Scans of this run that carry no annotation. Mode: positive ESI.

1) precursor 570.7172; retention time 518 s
570.7198=100
117.0907=16
81.0315=16
568.5558=14
244.1660=12
286.8641=10
233.0283=10
186.1247=8
215.1518=7
123.0286=6

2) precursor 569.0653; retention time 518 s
175.1340=100
282.0939=79
567.2428=76
446.7126=70
215.1426=65
228.8077=64
99.0766=62
117.0854=62
566.3738=61
430.2780=58

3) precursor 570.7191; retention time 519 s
570.7207=100
186.1226=20
215.1456=8
267.1756=8
313.1991=7
157.1007=6
244.1700=6
99.0805=5
337.1290=5
117.0778=5

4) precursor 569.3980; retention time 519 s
117.0921=100
170.0312=82
101.0960=66
81.0310=60
226.9435=59
252.8804=58
244.1642=57
566.5626=57
284.8145=48
525.0573=47

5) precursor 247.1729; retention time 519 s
124.0869=100
125.0896=12
189.1158=6
148.0868=6
232.0056=4

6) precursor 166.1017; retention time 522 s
124.0869=100
84.0473=14
125.0839=11
148.0877=11
107.0615=5

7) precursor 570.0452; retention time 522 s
184.8867=100
346.7904=77
301.2055=59
458.6865=57
117.0900=54
300.2883=53
545.4014=53
215.1411=46
385.2552=46
233.1829=44

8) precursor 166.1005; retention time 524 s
124.0866=100
166.0972=70
84.0437=8
148.0873=7
83.0610=6
125.0860=4

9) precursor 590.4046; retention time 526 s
587.5463=100
590.4001=100
588.5573=46
81.0302=14
588.3888=13
184.8885=12
117.0901=12
233.1792=11
249.0066=7
367.1309=7

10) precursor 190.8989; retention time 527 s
105.0058=100
149.0831=93
136.0899=57
137.9250=54
176.0845=43
147.0127=41
162.0663=35
130.0271=33
148.0492=30

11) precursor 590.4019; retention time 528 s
587.5513=100
590.4000=93
588.5488=35
247.8292=12
117.0893=11
215.1453=11
81.0301=10
267.1794=8
186.1300=7
226.9510=6

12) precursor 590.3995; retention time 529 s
587.5514=100
590.4005=92
588.5524=49
186.1289=11
81.0320=10
117.0910=9
587.4708=7
244.1657=6
273.1880=5
157.1011=4

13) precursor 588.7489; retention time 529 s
186.1252=100
184.8905=98
81.0313=90
101.0943=90
267.1810=88
331.2154=85
244.1616=84
117.0903=82
389.2516=72
175.1346=63

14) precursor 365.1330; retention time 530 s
365.1371=100
226.9522=14
158.9652=13
90.9764=5
82.9420=4
149.0253=4
252.8750=4
363.2128=3
184.8853=3
349.1430=2

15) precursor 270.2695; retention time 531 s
230.1361=100
148.0779=98
149.0590=69
230.1134=69
268.1697=60
113.0960=57
264.9570=50
189.1104=48
225.1093=48
256.1501=48

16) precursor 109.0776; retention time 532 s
109.0746=100
78.1701=16
86.5078=15

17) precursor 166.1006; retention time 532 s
124.0866=100
166.0972=91
148.0863=10
125.0880=8
84.0462=4

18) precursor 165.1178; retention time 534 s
124.0878=100
148.0863=18
84.0411=5
139.9987=4
148.1674=4
150.1293=4

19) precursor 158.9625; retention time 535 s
90.9761=100
101.0614=11
115.9674=9
133.9764=5

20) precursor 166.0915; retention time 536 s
124.0867=100
83.0600=12
148.0857=10
84.0419=9
125.0765=8
107.0587=6
149.0918=4
122.0819=4

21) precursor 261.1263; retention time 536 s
261.1301=100
90.9748=14
91.9795=9
220.8624=8
123.0876=7
126.0117=7
163.0755=7
149.0644=7
220.1487=7
259.1188=6

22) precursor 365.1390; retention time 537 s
365.1348=100
158.9606=19
90.9762=18
226.9479=12
184.8896=7
243.0963=7
198.9848=6
294.9571=5
263.1250=5
133.1001=5

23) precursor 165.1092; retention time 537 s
124.0863=100
148.0881=34
165.1120=32
125.0888=9
84.0418=8
83.0574=6
147.0897=4
105.0704=4

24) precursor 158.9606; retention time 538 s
90.9766=100
81.0685=9
85.0631=6
134.0707=5

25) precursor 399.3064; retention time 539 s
399.3109=100
184.8915=11
397.2906=10
90.9780=9
355.1768=7
284.8048=7
253.8846=6
195.9766=6
185.8874=6
341.1700=5

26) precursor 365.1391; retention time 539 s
365.1339=100
90.9758=15
226.9477=12
158.9630=12
295.9020=8
252.8718=6
169.0246=5
203.1430=4
298.9778=4
191.0655=4

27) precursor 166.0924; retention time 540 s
124.0861=100
125.0730=12
148.0869=11
125.0856=10
83.0607=4

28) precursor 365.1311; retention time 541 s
365.1350=100
90.9765=14
158.9642=13
184.8834=9
305.1373=4
226.9476=4
82.9436=4
222.9192=3
237.1149=3
324.9917=3

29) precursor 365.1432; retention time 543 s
90.9762=100
158.9663=73
252.8809=54
363.1834=45
147.0107=32
149.0166=31
243.0999=28
104.0051=26
307.1425=26
159.9666=25

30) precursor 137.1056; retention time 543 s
137.1074=100
135.0582=8
110.0714=7
96.0325=6
121.0375=5

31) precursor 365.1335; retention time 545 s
365.1361=100
90.9741=12
158.9607=7
363.2493=5
252.8778=5
184.8872=4
148.0434=4
226.9508=4
308.1501=4
147.0127=4

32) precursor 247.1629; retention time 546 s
124.0873=100
165.1153=12
125.0887=9
206.1339=6

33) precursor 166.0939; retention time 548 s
124.0867=100
148.0877=14
125.0888=11
125.0714=10
126.0819=4
149.0761=4

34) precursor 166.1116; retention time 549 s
124.0871=100
148.0882=10
125.0886=9
125.0730=7
83.0606=5

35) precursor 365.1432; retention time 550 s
226.9513=100
158.9626=80
90.9760=77
252.8784=41
184.8873=38
167.0660=33
168.0369=32
297.1284=31
90.8666=29
159.9674=28

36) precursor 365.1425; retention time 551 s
90.9762=100
158.9613=82
226.9503=77
170.0283=27
363.2461=27
162.9915=20
148.0065=16
363.1820=16
184.8873=15
252.8703=14

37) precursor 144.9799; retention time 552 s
121.9656=100
144.9807=33
131.9607=10

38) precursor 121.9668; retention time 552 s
121.9658=100
122.0971=41
122.0669=19
121.0746=8

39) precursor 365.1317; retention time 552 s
226.9503=100
90.9742=62
363.2155=40
158.9719=37
184.9599=21
163.0615=20
226.0759=19
168.0393=18
363.1454=18
80.0205=17

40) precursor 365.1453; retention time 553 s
226.9512=100
90.9755=98
363.1740=69
158.9624=45
182.8935=30
363.2165=30
184.0289=27
221.0457=24
324.1489=24
243.1009=23

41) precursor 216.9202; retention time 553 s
80.9477=100
90.9766=44
148.1150=14
215.1139=9
175.0884=9
160.0768=9
163.0836=8
174.0799=8
82.9436=7
195.0146=7

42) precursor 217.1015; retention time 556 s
217.1038=100
80.9471=40
173.9923=6
90.9754=4
188.0946=3
178.0848=3
215.1194=3
176.0843=3
177.1054=3
151.0677=2

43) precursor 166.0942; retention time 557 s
166.0969=100
124.0857=44
125.0731=5
148.0854=3
107.0628=2

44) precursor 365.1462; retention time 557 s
226.9514=100
363.1739=61
158.9624=47
90.9737=46
249.0952=23
186.0621=21
238.0916=21
317.8792=19
89.0585=18
215.0990=18

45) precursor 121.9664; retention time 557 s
121.9655=100
115.0226=8

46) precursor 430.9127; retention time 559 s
226.9513=100
429.2782=47
90.9766=41
158.9632=35
429.3198=28
428.3167=26
170.1746=13
363.9395=12
295.8951=11
296.8959=10

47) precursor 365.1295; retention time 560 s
226.9525=100
90.9766=92
158.9650=59
305.1006=16
321.9072=16
162.9866=15
228.9536=15
168.0314=14
230.9503=13
295.0578=13

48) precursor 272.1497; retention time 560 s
272.1483=100
270.2780=46
230.1391=45
149.0667=19
135.0110=17
231.1214=13
148.0914=13
98.9597=12
107.9586=11
165.1697=9

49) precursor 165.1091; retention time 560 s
124.0872=100
165.1119=58
125.0815=12
148.0838=11
83.0634=10
107.0582=8
123.0935=8
80.9470=4
147.0922=4

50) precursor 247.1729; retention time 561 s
124.0863=100
148.0849=13
189.1116=7

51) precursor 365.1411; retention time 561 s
226.9500=100
158.9651=90
90.9755=84
228.9558=22
156.9803=17
243.0986=13
213.9895=12
219.0594=12
320.9497=12
252.8759=12

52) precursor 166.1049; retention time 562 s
124.0860=100
125.0686=10
125.0891=8
83.0593=7
148.0833=6
84.0441=5

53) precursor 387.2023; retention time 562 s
387.1988=100
385.2554=39
341.1976=16
184.8879=14
385.2948=12
385.1818=10
148.0084=8
323.0017=8
148.9817=7
221.1154=7

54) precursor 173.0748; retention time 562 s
173.0769=100
130.0594=15
113.0780=7

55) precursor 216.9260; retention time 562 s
80.9474=100
90.9751=80
148.0871=28
150.1302=27
117.0597=21
202.1297=20
175.0904=19

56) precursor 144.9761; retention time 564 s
121.9659=100
131.9605=13
123.9662=6

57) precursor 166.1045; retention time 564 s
124.0871=100
125.0800=14
148.0877=13
83.0442=4
109.0763=4
123.0928=4

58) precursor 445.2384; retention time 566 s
445.2409=100
443.3356=78
195.9760=15
128.9402=13
399.2370=9
389.1792=9
263.9535=8
443.2604=7
151.0929=7
287.1042=7

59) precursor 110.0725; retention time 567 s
110.0703=100
93.0421=4

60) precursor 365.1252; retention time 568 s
226.9514=100
158.9619=98
90.9766=87
252.8764=35
363.1808=26
170.0272=22
184.8858=22
307.1447=21
177.1129=19
232.0875=18

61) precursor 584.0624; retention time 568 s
582.3691=100
494.9087=43
584.0658=38
293.2036=32
263.9550=30
217.9490=26
253.9268=25
177.1322=24
235.9607=23
535.9089=23

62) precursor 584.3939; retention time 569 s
582.3697=100
582.8703=78
584.3927=52
399.9374=46
195.9694=39
132.9879=23
263.9565=22
581.2758=20
226.9496=20
80.9478=17

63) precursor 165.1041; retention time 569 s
124.0873=100
148.0844=15
125.0725=10
121.0755=5
147.0578=5
107.0526=5
84.0795=4

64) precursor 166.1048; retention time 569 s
124.0865=100
125.0708=11
125.0872=8
148.0879=6

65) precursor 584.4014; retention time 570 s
582.8723=100
582.3699=92
584.3933=85
263.9590=65
426.9285=59
195.9689=59
494.8952=46
296.3101=30
347.2276=30
200.1274=28

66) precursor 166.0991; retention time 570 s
166.0980=100
124.0863=78
125.0822=6
107.0626=5

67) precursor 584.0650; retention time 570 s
582.3733=100
584.0577=92
184.8916=42
494.9127=32
507.9116=30
195.9695=25
581.3781=22
90.9771=22
337.1125=20
467.9175=20

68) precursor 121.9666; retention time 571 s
121.9645=100
103.9617=5
94.0638=5
108.0706=4

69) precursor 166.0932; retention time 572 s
124.0862=100
125.0726=14
148.0877=14
107.0588=5

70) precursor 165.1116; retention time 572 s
124.0870=100
165.1141=51
148.0869=15
125.0895=10
125.0725=6
82.0707=5
124.0494=5

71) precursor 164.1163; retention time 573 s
124.0874=100
164.1159=48
149.0730=13
147.0834=11
80.9374=9
148.0866=7
137.0799=7
146.0708=6
141.0240=6
142.8462=6

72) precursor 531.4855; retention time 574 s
226.9524=100
531.4898=53
90.9774=26
337.1006=19
529.3677=14
263.9525=11
195.9664=11
158.9624=10
227.9571=10
298.9736=9

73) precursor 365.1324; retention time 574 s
365.1356=100
158.9633=14
226.9486=14
90.9765=9
243.0999=6
295.1178=4
163.0742=4
363.1759=4
151.1241=4
363.2206=4

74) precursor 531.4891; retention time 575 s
531.4866=100
226.9502=66
90.9763=15
158.9633=10
362.9349=5
468.9380=4
436.9368=4
331.9532=4
290.0186=4
200.9505=3

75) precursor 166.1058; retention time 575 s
124.0872=100
84.0441=10
125.0864=5
149.0870=5
148.0854=4
83.0627=4

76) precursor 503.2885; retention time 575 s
503.2886=100
501.3753=26
501.2806=17
457.2739=12
328.1538=10
366.1418=10
163.0012=9
500.1133=9
132.9863=9
501.3337=8

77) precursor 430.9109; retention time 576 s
226.9496=100
90.9763=33
429.3112=28
429.2832=24
428.3184=13
158.9632=10
428.2831=9
279.1462=8
260.9089=7
189.0298=7

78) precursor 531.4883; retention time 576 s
531.4862=100
226.9507=16
90.9768=7
158.9624=3
216.9226=3
184.8907=2
362.9247=2
227.9611=2
190.0262=2
295.8971=2

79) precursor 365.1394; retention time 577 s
365.1362=100
226.9499=18
90.9765=14
158.9623=14
363.1653=4
321.2387=3
119.0879=3
125.0983=3
90.9324=3
263.9623=3

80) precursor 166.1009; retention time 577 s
166.0976=100
124.0860=83
125.0827=11
148.0881=8
84.0450=4
83.0611=3

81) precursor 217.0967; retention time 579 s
80.9495=100
90.9780=50
82.9450=12
109.0334=10
184.1166=10
174.1000=8
158.0685=8
125.0669=7
158.9637=7
164.1452=7

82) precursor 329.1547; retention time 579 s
329.1583=100
90.9762=30
183.0611=17
207.1243=16
148.0081=10
149.0553=9
327.1010=9
239.0907=8
327.2140=8
246.1364=7

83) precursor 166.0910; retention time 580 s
124.0865=100
125.0826=16
148.0873=6
107.0628=6
125.1068=4

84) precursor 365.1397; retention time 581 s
226.9500=100
90.9759=47
158.9681=26
184.8908=18
163.0741=13
308.8994=8
280.0079=8
257.1962=7
322.7828=7
170.0289=7

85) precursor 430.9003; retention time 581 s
226.9513=100
158.9643=67
90.9769=34
428.3164=22
429.2652=21
429.3077=20
429.2281=15
294.9407=13
118.0680=10
228.9603=10

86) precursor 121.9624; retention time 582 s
121.9646=100
122.0963=65

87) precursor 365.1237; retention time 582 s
226.9508=100
158.9616=69
90.9757=67
162.9944=40
216.9241=15
142.9837=14
298.9702=14
226.7710=13
320.3378=13
230.0063=11

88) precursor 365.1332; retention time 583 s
365.1360=100
226.9528=20
158.9624=15
90.9761=11
295.8990=3
319.1464=3
217.1318=3
363.2521=2
80.9477=2
227.9439=2

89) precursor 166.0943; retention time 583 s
166.0970=100
124.0862=78
148.0871=7
125.0728=4

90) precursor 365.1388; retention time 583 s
365.1357=100
226.9523=23
158.9639=15
90.9758=15
309.1754=2
307.1586=2
231.0568=2
322.1385=1
80.9474=1
237.1074=1

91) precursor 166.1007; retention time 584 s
166.0980=100
124.0865=57
125.0745=5
148.0838=5
149.0818=3
84.0423=3

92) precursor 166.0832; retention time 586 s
124.0865=100
125.0851=10
148.0877=10
84.0432=7
149.0826=5

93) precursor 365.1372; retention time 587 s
365.1353=100
158.9647=20
226.9513=20
90.9761=13
184.8874=3
363.1780=3
363.1588=2
363.1257=2
230.9861=2
227.9510=2

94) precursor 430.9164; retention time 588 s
226.9511=100
158.9649=52
429.2724=31
429.3100=22
90.9782=18
295.9032=10
428.3203=9
212.0147=8
230.9726=8
290.3486=8

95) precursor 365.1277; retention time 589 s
158.9638=100
90.9770=92
226.9484=79
363.1885=27
162.9952=26
123.0392=22
318.9080=22
302.1343=19
179.0987=18
230.9850=18

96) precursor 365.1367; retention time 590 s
365.1358=100
90.9767=23
226.9489=18
158.9651=9
163.0003=4
363.1715=4
139.1121=3
214.9846=3
252.8753=3
325.0261=3

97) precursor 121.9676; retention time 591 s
121.9658=100
83.0634=15
106.0676=8

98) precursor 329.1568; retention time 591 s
329.1579=100
90.9785=24
158.9658=15
165.1139=12
105.0052=11
163.0000=9
299.1157=9
176.0030=8
301.0547=8
148.0081=7

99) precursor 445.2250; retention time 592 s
443.3337=100
263.9589=23
331.9483=21
195.9738=18
443.2282=16
90.9759=14
399.9247=10
399.2127=9
165.0898=8
316.9778=8

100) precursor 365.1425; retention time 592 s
158.9618=100
90.9764=81
226.9524=65
269.7543=16
243.0924=15
123.0437=14
258.1418=14
327.0381=13
307.2212=12
159.0676=12

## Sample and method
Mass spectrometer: impact
Study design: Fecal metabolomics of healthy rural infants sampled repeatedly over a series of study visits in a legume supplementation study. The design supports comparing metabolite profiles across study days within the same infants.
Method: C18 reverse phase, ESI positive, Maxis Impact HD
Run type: blank
Data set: Malawi Legume Study
Accession: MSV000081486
